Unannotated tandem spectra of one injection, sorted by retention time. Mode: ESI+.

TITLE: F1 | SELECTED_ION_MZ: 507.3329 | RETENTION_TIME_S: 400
90.0634[0.12]
133.0863[0.23]
135.0488[0.11]
188.1099[0.10]
221.1403[0.11]
230.1462[0.10]
232.1412[0.21]
243.1435[0.10]
254.1437[0.11]
272.1406[0.10]
276.1600[0.13]
277.2282[0.15]
329.1538[0.10]
377.2152[0.13]
417.2490[0.10]
474.8039[0.10]
478.7413[0.12]
490.3281[0.10]
498.8518[0.16]
501.3423[0.23]
501.8394[0.13]
507.3335[1.00]

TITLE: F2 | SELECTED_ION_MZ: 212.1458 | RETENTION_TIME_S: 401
85.0097[0.09]
120.0807[0.10]
126.9913[0.06]
127.1414[0.06]
134.8849[0.08]
137.0595[0.11]
141.0899[0.09]
154.0567[0.08]
162.0041[0.06]
167.0688[0.05]
168.0751[0.06]
169.0946[0.07]
170.0955[0.06]
170.1980[0.07]
171.1044[0.06]
177.0986[0.07]
185.0927[0.10]
189.1203[0.12]
190.9731[0.06]
198.1192[0.06]
208.0435[0.10]
212.1467[1.00]

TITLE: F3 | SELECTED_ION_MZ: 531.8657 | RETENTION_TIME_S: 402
89.0600[0.55]
97.0998[0.58]
117.0896[0.48]
133.0859[1.00]
152.1526[0.54]
199.0998[0.47]
205.1429[0.56]
221.1415[0.69]
238.1564[0.47]
253.1337[0.63]
261.1806[0.50]
262.1326[0.55]
265.1704[0.64]
281.2450[0.47]
314.2279[0.55]
319.1991[0.49]
417.2546[0.58]
491.1712[0.63]
521.8619[0.51]
523.3586[0.58]
525.7993[0.57]
530.3086[0.49]

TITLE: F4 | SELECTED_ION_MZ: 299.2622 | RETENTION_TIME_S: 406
83.0886[0.38]
95.0866[0.41]
99.0433[0.42]
99.0798[0.31]
100.0848[0.46]
109.1021[0.36]
111.1161[0.32]
123.1226[0.39]
123.1405[0.40]
125.1030[0.43]
133.1015[0.73]
135.1161[0.34]
155.1422[0.40]
161.1350[0.37]
187.1272[0.32]
242.1560[0.37]
255.2103[0.41]
263.2381[0.42]
280.2760[0.56]
283.1810[0.33]
297.2879[0.76]
299.2627[1.00]

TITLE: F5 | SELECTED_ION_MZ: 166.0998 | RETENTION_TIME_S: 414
83.0742[0.15]
84.9582[0.13]
109.0739[0.13]
123.0789[0.12]
124.0893[0.57]
125.9854[0.13]
148.0874[0.15]
152.0550[0.13]
162.0071[0.03]
166.1010[1.00]

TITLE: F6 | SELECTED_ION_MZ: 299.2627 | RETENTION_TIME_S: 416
93.0717[0.79]
97.1003[0.49]
111.1186[0.50]
137.1394[0.48]
140.1546[0.59]
143.1147[0.43]
147.0733[0.43]
151.1251[0.54]
155.1453[0.48]
193.1564[0.49]
203.1838[0.43]
211.1734[0.44]
221.1908[0.61]
238.1730[0.50]
245.2312[0.45]
246.2456[0.60]
250.1546[0.54]
264.2509[0.52]
282.2749[0.44]
297.2533[0.45]
297.3016[0.50]
299.2599[1.00]

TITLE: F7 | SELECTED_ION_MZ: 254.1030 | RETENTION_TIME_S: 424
87.0463[0.21]
104.0052[0.24]
129.0950[0.24]
165.1294[0.25]
170.1438[0.18]
172.0985[0.62]
174.9491[0.21]
177.0963[0.16]
188.1813[0.03]
193.1005[0.32]
237.2342[0.18]
239.1489[0.31]
254.1040[1.00]

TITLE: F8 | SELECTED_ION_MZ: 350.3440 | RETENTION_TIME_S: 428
81.0763[0.20]
109.1046[0.17]
126.0473[0.29]
147.1230[0.21]
149.1339[0.24]
151.0973[0.37]
167.1457[0.19]
170.1589[0.15]
180.1008[0.17]
199.1725[0.17]
204.1756[0.26]
289.3004[0.17]
298.2625[0.15]
305.2596[0.19]
309.2464[0.18]
318.1694[0.18]
321.3224[0.16]
323.3253[0.19]
333.2348[0.20]
341.3223[0.17]
348.3073[0.26]
350.3466[1.00]

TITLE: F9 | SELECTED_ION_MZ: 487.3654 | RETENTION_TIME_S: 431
123.1159[0.05]
133.0858[0.05]
145.1315[0.07]
151.1471[0.06]
153.1310[0.05]
154.0600[0.05]
203.1837[0.07]
204.0717[0.06]
211.1733[0.05]
247.0510[0.05]
311.2233[0.05]
311.2689[0.06]
312.0938[0.06]
353.2927[0.05]
416.4529[0.05]
425.3447[0.07]
426.1898[0.05]
457.1763[0.06]
467.3884[0.05]
471.3037[0.08]
485.3464[0.11]
487.3672[1.00]

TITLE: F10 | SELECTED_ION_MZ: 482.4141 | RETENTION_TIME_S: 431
109.0990[0.37]
125.1324[0.35]
133.0858[0.39]
134.0877[0.31]
137.1323[0.49]
142.1624[0.34]
167.0362[0.34]
175.1338[0.43]
183.0462[0.34]
189.1704[0.33]
195.1259[0.33]
214.0521[0.35]
227.2430[0.34]
271.2678[0.33]
283.1735[0.58]
316.1284[0.33]
334.2139[0.44]
376.2430[0.36]
417.3378[0.32]
447.4259[0.38]
465.3837[1.00]
466.3865[0.66]

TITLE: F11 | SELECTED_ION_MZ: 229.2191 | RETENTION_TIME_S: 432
85.0993[0.14]
89.0634[0.14]
95.0849[0.11]
97.0660[0.10]
101.0601[0.08]
101.9636[0.08]
103.0755[0.16]
109.1031[0.09]
115.0893[0.09]
117.0885[0.08]
131.1046[0.07]
135.1187[0.08]
143.9959[0.11]
145.1266[0.08]
151.1396[0.10]
153.1309[0.08]
159.1352[0.07]
163.1303[0.07]
164.9510[0.07]
187.0950[0.09]
209.1930[0.08]
229.2203[1.00]

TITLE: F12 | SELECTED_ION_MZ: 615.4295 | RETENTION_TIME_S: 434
259.1516[0.13]
260.2152[0.13]
267.1596[0.13]
277.1664[0.14]
283.2768[0.13]
293.1424[0.14]
338.1211[0.12]
350.2857[0.13]
387.9908[0.14]
391.2834[0.12]
441.3272[0.12]
469.0397[0.13]
483.3566[0.13]
515.1376[0.12]
570.3970[0.16]
585.2648[0.15]
590.3598[0.12]
603.9193[0.15]
605.4105[0.13]
611.7375[0.13]
612.9182[0.13]
615.4323[1.00]

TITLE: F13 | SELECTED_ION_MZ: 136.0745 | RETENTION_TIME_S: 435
94.0639[0.21]
117.0942[0.30]
136.0757[1.00]

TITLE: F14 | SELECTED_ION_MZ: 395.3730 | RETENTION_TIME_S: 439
81.0689[0.07]
95.0848[0.10]
105.0675[0.13]
107.0849[0.13]
109.1030[0.11]
111.1167[0.12]
119.0860[0.14]
121.1019[0.07]
133.0997[0.11]
135.1193[0.07]
145.1059[0.17]
146.1045[0.10]
147.1197[0.12]
157.1038[0.06]
159.1190[0.14]
160.1175[0.07]
163.1532[0.09]
173.1388[0.15]
187.1483[0.07]
241.1963[0.09]
297.2575[0.07]
395.3734[1.00]

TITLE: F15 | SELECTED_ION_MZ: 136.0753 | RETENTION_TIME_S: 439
88.9165[0.11]
91.0496[0.17]
109.0782[0.13]
117.9826[0.23]
119.0627[0.12]
120.0625[0.13]
120.8439[0.01]
136.0764[1.00]

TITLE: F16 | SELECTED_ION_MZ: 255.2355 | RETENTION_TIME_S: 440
85.1037[0.32]
95.0895[0.38]
97.0647[0.37]
97.1101[0.34]
125.1369[0.37]
135.1143[0.30]
139.1127[0.43]
149.1331[0.27]
153.1016[0.26]
153.1681[0.33]
163.1534[0.40]
172.0977[1.00]
181.1576[0.27]
196.1216[0.37]
197.1142[0.35]
219.2119[0.48]
232.1335[0.28]
233.9151[0.42]
233.9364[0.29]
237.1555[0.39]
237.2227[0.27]
238.2437[0.34]

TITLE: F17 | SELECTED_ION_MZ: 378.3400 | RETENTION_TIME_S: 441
95.0851[0.15]
111.0788[0.10]
121.1021[0.15]
156.9684[0.10]
172.1343[0.14]
181.1951[0.14]
195.1206[0.10]
237.1892[0.10]
260.1325[0.12]
261.1597[0.14]
271.1331[0.16]
275.2737[0.14]
281.2567[0.13]
302.1400[0.14]
319.2152[0.12]
336.2382[0.13]
342.1628[0.11]
344.8564[0.16]
350.1526[0.16]
362.3540[0.22]
376.3244[0.19]
378.3404[1.00]

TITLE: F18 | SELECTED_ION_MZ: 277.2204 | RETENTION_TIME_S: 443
112.8672[0.03]
126.0774[0.08]
135.9663[0.03]
137.1303[0.16]
145.0336[0.19]
149.0283[0.44]
162.9708[0.03]
173.0094[0.21]
189.0970[0.26]
204.1176[0.15]
205.0902[0.31]
217.1060[0.31]
219.1822[0.28]
223.9705[0.03]
233.1163[0.03]
236.1251[0.31]
255.1322[0.08]
264.1146[0.30]
274.1437[0.28]
277.2206[1.00]

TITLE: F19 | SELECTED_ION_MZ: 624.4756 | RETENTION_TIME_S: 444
133.0861[1.00]
135.1168[0.51]
153.0969[0.61]
155.1010[0.75]
215.1447[0.52]
238.2317[0.51]
241.0972[0.53]
243.1545[0.53]
264.0855[0.70]
281.2496[0.94]
282.2532[0.61]
293.1843[0.58]
295.2748[0.51]
301.0492[0.57]
393.3641[0.96]
438.2476[0.59]
451.2113[0.72]
491.3156[0.54]
492.2195[0.58]
539.2271[0.54]
607.4543[0.56]
622.3712[0.57]

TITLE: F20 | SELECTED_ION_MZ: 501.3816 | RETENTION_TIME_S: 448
84.0904[0.12]
121.0996[0.11]
124.0448[0.11]
133.0879[0.10]
135.0447[0.09]
175.0388[0.10]
203.0673[0.12]
203.1409[0.10]
232.0875[0.08]
285.1908[0.11]
306.8958[0.11]
401.0737[0.09]
412.3483[0.12]
441.3523[0.13]
443.3427[0.09]
445.3250[0.08]
475.3560[0.11]
494.3594[0.09]
498.3282[0.08]
498.3814[0.08]
499.3835[0.11]
501.3820[1.00]

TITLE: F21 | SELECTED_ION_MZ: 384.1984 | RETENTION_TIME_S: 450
84.9587[0.24]
111.0493[0.22]
114.0932[0.21]
120.1093[0.29]
144.9805[0.24]
157.1325[0.21]
177.1257[0.22]
191.1799[0.21]
216.9237[0.19]
219.1755[0.21]
272.0773[0.30]
288.8826[0.18]
308.3059[0.32]
309.2654[0.18]
310.3109[1.00]
315.1920[0.20]
321.3458[0.20]
325.2172[0.32]
363.1956[0.18]
381.3814[0.19]
382.4362[0.18]
384.1995[0.78]

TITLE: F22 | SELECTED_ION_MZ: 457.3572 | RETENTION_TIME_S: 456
81.0697[0.08]
121.0998[0.06]
123.1277[0.06]
149.1421[0.06]
189.0885[0.06]
191.1857[0.06]
215.0802[0.08]
234.1461[0.08]
263.1521[0.07]
283.2701[0.07]
313.2792[0.06]
325.1138[0.08]
331.1100[0.06]
333.1680[0.06]
337.2047[0.07]
382.2863[0.06]
387.2635[0.06]
416.1812[0.06]
439.3588[0.06]
441.3799[0.09]
453.1807[0.06]
457.3549[1.00]

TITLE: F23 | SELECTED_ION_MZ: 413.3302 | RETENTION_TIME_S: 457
140.9609[0.15]
176.1168[0.13]
185.1343[0.13]
202.0434[0.14]
203.0961[0.13]
214.0959[0.14]
260.0524[0.12]
265.2561[0.12]
268.1100[0.15]
317.2963[0.13]
323.2882[0.12]
327.0706[0.14]
353.3183[0.15]
367.3763[0.12]
368.1541[0.12]
371.2237[0.12]
377.3201[0.12]
378.3442[0.14]
380.8893[0.15]
411.3124[0.16]
411.3759[0.17]
413.3330[1.00]

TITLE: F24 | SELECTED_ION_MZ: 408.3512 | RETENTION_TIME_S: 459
129.0956[0.12]
142.1247[0.12]
171.1160[0.15]
172.1187[0.13]
197.2371[0.17]
199.1797[0.17]
219.0436[0.14]
221.1585[0.20]
251.2000[0.13]
266.3195[0.23]
311.2905[0.15]
337.2490[0.17]
346.1686[0.13]
348.3400[0.14]
350.3112[0.15]
367.3765[0.14]
376.3306[0.29]
386.8650[0.15]
393.3561[0.15]
394.8006[0.14]
406.3335[0.19]
408.3525[1.00]

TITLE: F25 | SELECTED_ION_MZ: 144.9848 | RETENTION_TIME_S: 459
102.0642[0.27]
103.9550[0.28]
121.9676[1.00]
123.9677[0.52]
131.9601[0.16]
144.9853[0.76]

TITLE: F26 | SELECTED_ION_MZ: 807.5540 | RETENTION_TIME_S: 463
133.0894[0.29]
165.0944[0.26]
166.0947[0.34]
217.1087[0.34]
259.1235[0.27]
267.1376[0.35]
284.2723[0.27]
335.1199[0.32]
337.3401[0.26]
363.2533[0.25]
408.3542[0.41]
419.7422[0.28]
493.1988[0.29]
523.2825[0.29]
537.2893[0.26]
591.8163[0.35]
754.7477[0.30]
790.4393[0.28]
804.5143[0.29]
804.5351[0.27]
805.5480[0.55]
807.5572[1.00]

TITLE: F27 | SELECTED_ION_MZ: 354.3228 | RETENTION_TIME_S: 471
95.0180[0.43]
145.1029[0.28]
147.0879[0.30]
176.1220[0.29]
183.1701[0.29]
218.1146[0.32]
241.1093[0.28]
275.2373[0.40]
283.2841[0.38]
285.2710[0.32]
295.2881[0.28]
296.2968[0.28]
313.2119[0.28]
313.2964[0.28]
315.3055[0.29]
331.1752[0.32]
331.3101[0.88]
332.3112[0.68]
337.2837[0.28]
337.3052[0.33]
352.3474[0.51]
354.3246[1.00]

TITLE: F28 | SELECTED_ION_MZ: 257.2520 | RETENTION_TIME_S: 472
83.0835[0.07]
85.1015[0.12]
86.1025[0.07]
90.9794[0.06]
95.0877[0.07]
98.1198[0.07]
103.0762[0.12]
111.0829[0.08]
117.0933[0.11]
129.0954[0.06]
131.1098[0.13]
135.1212[0.07]
157.1028[0.06]
168.1508[0.08]
187.1741[0.08]
191.1709[0.08]
205.1781[0.06]
211.1300[0.07]
238.2312[0.07]
239.1543[0.12]
239.2344[0.07]
257.2523[1.00]

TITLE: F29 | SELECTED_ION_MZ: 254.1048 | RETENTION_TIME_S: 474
86.0620[0.24]
87.0461[0.23]
125.9724[0.29]
151.0984[0.29]
153.1017[0.16]
169.0933[0.05]
172.1014[1.00]
173.1113[0.29]
174.1015[0.19]
197.0668[0.15]
237.1525[0.26]
240.9273[0.28]
252.1335[0.17]
254.1028[0.36]

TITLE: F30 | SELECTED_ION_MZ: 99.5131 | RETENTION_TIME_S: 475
97.0084[0.53]
98.0058[0.42]
99.5094[1.00]

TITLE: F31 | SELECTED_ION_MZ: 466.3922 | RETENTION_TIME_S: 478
86.0657[0.09]
89.0629[0.09]
99.1149[0.18]
113.1355[0.21]
139.0576[0.10]
176.0428[0.10]
187.1089[0.09]
196.0854[0.11]
240.2364[0.09]
243.1542[0.11]
335.2362[0.09]
353.2696[0.09]
407.3400[0.22]
430.2921[0.09]
431.3857[0.10]
449.3965[0.11]
451.3358[0.09]
451.4177[0.09]
461.3350[0.09]
464.2186[0.13]
464.4748[0.10]
466.3955[1.00]

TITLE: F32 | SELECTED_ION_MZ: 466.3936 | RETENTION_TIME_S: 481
82.9875[0.06]
125.1369[0.07]
136.0751[0.06]
137.0812[0.06]
183.2276[0.07]
184.8936[0.09]
224.0863[0.07]
227.1563[0.07]
241.9591[0.06]
265.1973[0.10]
296.1224[0.05]
343.7718[0.06]
364.2619[0.06]
407.4185[0.06]
428.2450[0.06]
447.4002[0.05]
460.8613[0.05]
463.4172[0.07]
463.4758[0.06]
464.2131[0.12]
464.3773[0.07]
466.3951[1.00]

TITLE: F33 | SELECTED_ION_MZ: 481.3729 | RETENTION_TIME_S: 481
124.0406[0.12]
125.1058[0.11]
141.1663[0.12]
191.1336[0.10]
205.1043[0.11]
239.1868[0.11]
253.1890[0.11]
269.8709[0.11]
351.1988[0.16]
383.2988[0.12]
383.3325[0.11]
399.6505[0.11]
421.3404[0.11]
425.3903[0.10]
443.2852[0.12]
448.4068[0.11]
465.2036[0.12]
465.3666[0.13]
471.7446[0.12]
479.1763[0.13]
479.2970[0.11]
481.3705[1.00]

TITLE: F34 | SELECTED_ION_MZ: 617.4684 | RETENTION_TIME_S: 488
113.0743[0.05]
117.0603[0.07]
123.1103[0.04]
171.1160[0.05]
177.1147[0.10]
179.0977[0.06]
216.9360[0.07]
217.0649[0.04]
247.0328[0.06]
348.3323[0.04]
363.2990[0.04]
382.3383[0.05]
383.3108[0.04]
455.3722[0.04]
533.3658[0.06]
553.3814[0.04]
570.4987[0.05]
579.4852[0.05]
608.7142[0.05]
614.5051[0.05]
615.4323[0.07]
617.4691[1.00]

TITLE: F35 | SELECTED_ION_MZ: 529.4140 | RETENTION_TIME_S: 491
89.0649[0.06]
123.0419[0.06]
149.1400[0.04]
172.1189[0.05]
211.2634[0.07]
232.1399[0.06]
272.1591[0.05]
311.3012[0.05]
325.2076[0.05]
356.1572[0.04]
377.3284[0.04]
449.3846[0.05]
468.3098[0.05]
469.3646[0.05]
487.4146[0.04]
489.3127[0.04]
495.4095[0.04]
504.8846[0.06]
509.4381[0.06]
527.3322[0.05]
527.3950[0.10]
529.4168[1.00]

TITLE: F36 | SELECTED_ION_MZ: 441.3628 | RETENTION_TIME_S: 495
119.0870[0.10]
133.1070[0.13]
149.1281[0.10]
155.0586[0.11]
158.9655[0.11]
177.0949[0.11]
185.1349[0.09]
195.0962[0.12]
197.1371[0.10]
199.1521[0.12]
219.1825[0.09]
248.1063[0.13]
267.1806[0.11]
309.2915[0.12]
312.1548[0.10]
376.3425[0.10]
410.3787[0.11]
423.3765[0.11]
424.3466[0.10]
426.3434[0.10]
431.7548[0.10]
441.3603[1.00]

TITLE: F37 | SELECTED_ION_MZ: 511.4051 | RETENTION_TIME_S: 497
90.9756[0.03]
124.0914[0.03]
129.1089[0.03]
136.0842[0.03]
161.1001[0.03]
167.0824[0.04]
175.9635[0.03]
202.1703[0.03]
208.1362[0.03]
209.1154[0.03]
219.2139[0.03]
259.1135[0.03]
326.2545[0.03]
344.9261[0.03]
350.3047[0.03]
376.8447[0.03]
380.3496[0.03]
469.3839[0.04]
489.3333[0.03]
508.4894[0.03]
509.3290[0.04]
511.4028[1.00]

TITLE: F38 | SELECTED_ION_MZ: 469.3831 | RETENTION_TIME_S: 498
123.1122[0.16]
175.0232[0.15]
201.1624[0.18]
227.2279[0.17]
263.0713[0.21]
266.1275[0.14]
279.2160[0.15]
355.3088[0.14]
378.3785[0.19]
380.8267[0.14]
398.0696[0.17]
400.3100[0.21]
401.3091[0.14]
403.3908[0.15]
421.1970[0.15]
425.3446[0.14]
444.8892[0.19]
464.8514[0.14]
466.4904[0.16]
467.3756[1.00]
467.5387[0.20]
469.3818[0.58]

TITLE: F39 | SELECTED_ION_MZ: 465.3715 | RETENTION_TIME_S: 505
82.9901[0.19]
97.1050[0.24]
156.9788[0.21]
168.1693[0.16]
170.9992[0.16]
203.0623[0.18]
239.1406[0.18]
259.0912[0.19]
298.2641[0.17]
360.2045[0.19]
362.2246[0.19]
384.2207[0.17]
386.7385[0.17]
400.2358[0.24]
402.2302[0.19]
402.3525[0.16]
418.3302[0.22]
421.3592[0.18]
438.1747[0.17]
447.4289[0.19]
463.3551[0.26]
465.3734[1.00]

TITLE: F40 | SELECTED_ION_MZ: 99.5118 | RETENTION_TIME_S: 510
97.0053[1.00]

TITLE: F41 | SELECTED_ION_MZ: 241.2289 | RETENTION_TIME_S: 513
90.9768[0.22]
97.0995[0.30]
137.8796[0.22]
158.9611[0.21]
171.0883[0.16]
181.0811[0.39]
183.0502[0.14]
184.0360[0.12]
184.8893[0.17]
195.2522[0.05]
197.1599[0.19]
218.1039[0.30]
241.2295[1.00]

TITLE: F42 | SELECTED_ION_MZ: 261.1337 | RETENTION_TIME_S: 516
80.9473[0.11]
105.0678[0.04]
166.1342[0.07]
178.0916[0.08]
183.0878[0.08]
185.0975[0.12]
215.1455[0.05]
216.1323[0.08]
220.1257[0.06]
221.0027[0.09]
223.1359[0.01]
244.1203[0.08]
244.1545[0.08]
259.1179[0.08]
261.1339[1.00]

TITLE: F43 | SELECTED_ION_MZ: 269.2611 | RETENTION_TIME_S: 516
101.0554[0.17]
111.1156[0.26]
171.1481[0.23]
172.1040[0.22]
177.1775[0.05]
186.1078[0.15]
189.1115[0.09]
191.0027[0.15]
210.0925[0.11]
217.9424[0.16]
224.2182[0.25]
226.1455[0.29]
229.0159[0.21]
235.0790[0.17]
239.1108[0.16]
267.1546[0.24]
269.2608[1.00]

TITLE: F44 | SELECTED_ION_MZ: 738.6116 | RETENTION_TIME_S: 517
145.1241[0.83]
147.1203[0.60]
184.8920[0.53]
232.8954[0.44]
236.1533[0.43]
243.0684[0.66]
281.2508[0.42]
283.2716[0.43]
289.2357[0.84]
327.2835[0.45]
350.0602[0.45]
364.1485[0.47]
393.3089[0.55]
433.3529[0.50]
457.2534[0.48]
551.2184[0.44]
721.5816[0.69]
734.9845[0.65]
735.4859[0.53]
735.9335[0.52]
736.6240[0.45]
738.6155[1.00]

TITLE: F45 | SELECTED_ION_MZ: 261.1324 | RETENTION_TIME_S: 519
90.9730[0.15]
106.0586[0.02]
109.0691[0.08]
134.9976[0.11]
142.9851[0.17]
149.0923[0.16]
176.1072[0.12]
197.1124[0.02]
209.1541[0.25]
215.9072[0.13]
251.0589[0.16]
259.1082[0.11]
261.1345[1.00]

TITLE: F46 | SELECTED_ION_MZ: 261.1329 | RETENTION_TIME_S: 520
80.9473[0.26]
83.0212[0.23]
97.1053[0.23]
191.9326[0.37]
192.9199[0.19]
210.1386[0.23]
239.1354[0.10]
259.2619[0.17]
261.1337[1.00]

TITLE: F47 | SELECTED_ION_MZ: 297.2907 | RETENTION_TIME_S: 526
152.0344[0.31]
158.0074[0.37]
162.9107[0.55]
163.1316[0.45]
185.1596[0.37]
194.2061[0.52]
197.1681[0.43]
201.1241[0.32]
226.9624[0.38]
229.1452[0.35]
240.9064[0.44]
250.1995[0.48]
251.0399[0.39]
253.1360[0.34]
254.2823[0.37]
256.1627[0.38]
258.2576[0.35]
279.2371[0.41]
280.2313[0.31]
295.1761[0.35]
295.2820[0.42]
297.2930[1.00]

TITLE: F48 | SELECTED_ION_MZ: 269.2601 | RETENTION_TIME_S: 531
97.1046[0.90]
101.0653[0.55]
111.1134[0.68]
149.0607[0.59]
168.1467[0.47]
170.0625[0.52]
172.0978[1.00]
173.0965[0.49]
183.1065[0.18]
186.1050[0.29]
187.0935[0.59]
197.1653[0.47]
206.0315[0.19]
208.9613[0.59]
210.0866[0.48]
211.9957[0.38]
226.2485[0.53]
227.1511[0.45]
227.2500[0.19]
228.1050[0.99]
250.1460[0.59]
269.2600[0.89]

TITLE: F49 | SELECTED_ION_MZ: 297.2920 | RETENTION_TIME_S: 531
90.9729[0.24]
95.0842[0.34]
101.0613[0.28]
111.1155[0.34]
135.1177[0.21]
136.1202[0.27]
153.1297[0.27]
184.2031[0.22]
184.8906[0.37]
185.1650[0.22]
193.1988[0.33]
202.8987[0.32]
213.1988[0.16]
229.9584[0.22]
237.9990[0.43]
252.8797[0.35]
253.2308[0.22]
254.2918[0.27]
270.1623[0.23]
295.2853[0.19]
295.3161[0.28]
297.2933[1.00]

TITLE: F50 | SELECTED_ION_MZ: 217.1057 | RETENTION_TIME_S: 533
80.9465[0.46]
90.9786[0.28]
97.0308[0.14]
135.1061[0.20]
149.9699[0.27]
153.9377[0.12]
156.1434[0.21]
171.1168[0.16]
173.1109[0.21]
174.0945[0.11]
176.0332[0.18]
181.8898[0.02]
184.1141[0.26]
217.1072[1.00]

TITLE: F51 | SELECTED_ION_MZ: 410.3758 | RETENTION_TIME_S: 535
100.0365[0.22]
143.1276[0.25]
156.1757[0.27]
175.1112[0.22]
191.1812[0.21]
216.9296[0.28]
224.2299[0.22]
267.2486[0.22]
297.2941[0.26]
303.1919[0.22]
338.3350[0.28]
343.1199[0.21]
348.3299[0.38]
349.3246[0.28]
350.3437[0.44]
358.2800[0.27]
371.1472[0.21]
372.2435[0.21]
376.3221[0.44]
379.3040[0.23]
408.2857[0.23]
410.3733[1.00]

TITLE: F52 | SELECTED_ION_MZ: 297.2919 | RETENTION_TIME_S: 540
123.9398[0.19]
136.0900[0.20]
157.1288[0.14]
162.9081[0.16]
184.8855[0.19]
187.0880[0.11]
196.9782[0.14]
199.0906[0.23]
199.1298[0.22]
201.1465[0.25]
202.1177[0.16]
231.0933[0.17]
238.1615[0.18]
239.1351[0.19]
249.0465[0.15]
252.8784[0.24]
254.3107[0.17]
255.1294[0.15]
268.1126[0.20]
279.1970[0.12]
295.2750[0.14]
297.2897[1.00]

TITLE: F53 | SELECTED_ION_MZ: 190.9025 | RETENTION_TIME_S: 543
87.0451[0.58]
92.8983[0.74]
119.0507[0.79]
123.9419[1.00]
162.0844[0.64]
175.1085[0.61]

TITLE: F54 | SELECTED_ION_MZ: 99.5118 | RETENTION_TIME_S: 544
80.9432[0.76]
87.2308[0.04]
99.5103[1.00]

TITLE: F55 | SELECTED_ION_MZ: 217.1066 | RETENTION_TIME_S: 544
80.9186[0.06]
80.9472[0.13]
82.9396[0.14]
133.9323[0.13]
143.9541[0.02]
144.0639[0.02]
160.1009[0.12]
173.0964[0.13]
173.1199[0.04]
199.0316[0.12]
217.1079[1.00]

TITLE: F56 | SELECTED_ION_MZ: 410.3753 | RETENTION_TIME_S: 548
81.0206[0.29]
95.0865[0.22]
147.1177[0.21]
154.1276[0.23]
161.1340[0.22]
223.0821[0.22]
264.2375[0.31]
270.2307[0.21]
311.3080[0.23]
321.3075[0.21]
322.3561[0.22]
338.3439[0.22]
348.3165[0.27]
351.3553[0.24]
358.3087[0.20]
376.3154[0.44]
377.3158[0.29]
393.3506[0.22]
408.1409[0.24]
408.3176[0.21]
408.3467[0.33]
410.3751[1.00]

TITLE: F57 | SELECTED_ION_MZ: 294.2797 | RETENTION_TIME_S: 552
90.9769[0.68]
124.1124[0.25]
158.9690[0.25]
161.1365[0.12]
171.1322[0.04]
176.9734[0.21]
198.0454[0.16]
213.1173[0.12]
214.9964[0.17]
222.0795[0.07]
225.0761[0.10]
226.9526[0.65]
234.1498[0.14]
235.1420[0.26]
254.1584[0.17]
271.0320[0.26]
294.2815[1.00]

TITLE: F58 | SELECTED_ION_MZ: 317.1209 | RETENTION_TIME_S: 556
80.9454[0.29]
90.9766[0.24]
91.0525[0.25]
107.9670[0.17]
128.1088[0.21]
133.1051[0.19]
138.0241[0.24]
147.0526[0.24]
148.9319[0.17]
182.8965[0.21]
182.9583[0.14]
184.8862[0.28]
190.1077[0.25]
233.0771[0.17]
233.9369[0.22]
249.9162[0.12]
253.9745[0.12]
273.0256[0.24]
275.1915[0.06]
277.2799[0.10]
317.1210[1.00]

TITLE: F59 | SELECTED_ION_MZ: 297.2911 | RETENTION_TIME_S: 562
75.0534[0.13]
80.9525[0.14]
87.0451[0.12]
90.9747[0.11]
99.0782[0.12]
111.1195[0.07]
140.1084[0.12]
143.1155[0.12]
152.0635[0.09]
174.1048[0.14]
184.0598[0.10]
184.8897[0.12]
188.0217[0.07]
222.1297[0.13]
225.9119[0.08]
227.9515[0.08]
228.9462[0.07]
238.1459[0.08]
250.8788[0.11]
252.8785[0.06]
253.8731[0.08]
297.2928[1.00]

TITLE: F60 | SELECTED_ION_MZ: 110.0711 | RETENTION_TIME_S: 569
88.0030[0.09]
97.0109[0.16]
110.0735[1.00]

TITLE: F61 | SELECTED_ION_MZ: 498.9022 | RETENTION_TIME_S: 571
90.9765[0.59]
124.9376[0.88]
158.9657[0.75]
161.0203[0.82]
184.8915[0.56]
195.9913[1.00]
219.1763[0.66]
226.9519[0.93]
227.9574[0.81]
244.8502[0.90]
270.9990[0.69]
279.7749[0.56]
280.1841[0.60]
304.0089[0.56]
360.0880[0.76]
362.9421[0.65]
430.9004[0.60]
430.9267[0.88]
452.8541[0.65]
496.2796[0.72]
496.3815[0.59]
497.2368[0.76]

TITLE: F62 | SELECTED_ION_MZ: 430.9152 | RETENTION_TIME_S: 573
90.9757[0.16]
106.9488[0.19]
158.9673[0.16]
162.0917[0.17]
176.1120[0.23]
196.8663[0.22]
210.0833[0.17]
216.9234[0.21]
220.0455[0.20]
226.9525[1.00]
228.9581[0.17]
229.0062[0.17]
269.1659[0.21]
294.9406[0.33]
295.9889[0.17]
362.3439[0.17]
362.9156[0.16]
366.3399[0.17]
367.2500[0.17]
370.1590[0.20]
428.3130[0.35]
429.3055[0.20]

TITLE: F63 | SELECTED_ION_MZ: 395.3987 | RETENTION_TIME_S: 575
97.0998[0.42]
132.9881[0.41]
158.9656[0.72]
176.9865[0.27]
197.0671[0.27]
200.9460[0.28]
210.0400[0.31]
226.0941[0.30]
238.2562[0.29]
251.2315[0.27]
260.0942[0.28]
328.2220[0.38]
348.1461[0.28]
348.2834[0.33]
349.3191[0.34]
351.3284[0.32]
364.2841[0.29]
374.2093[0.27]
378.3382[0.34]
393.2605[0.28]
393.3833[0.35]
395.4021[1.00]

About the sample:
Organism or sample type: Homo sapiens
Acquired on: maXis
Preparation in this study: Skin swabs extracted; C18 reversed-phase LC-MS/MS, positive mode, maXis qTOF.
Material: skin swab
Method: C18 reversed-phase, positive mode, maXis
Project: Skin of the Hadza - C18-LC-MS/MS Positive Polarity
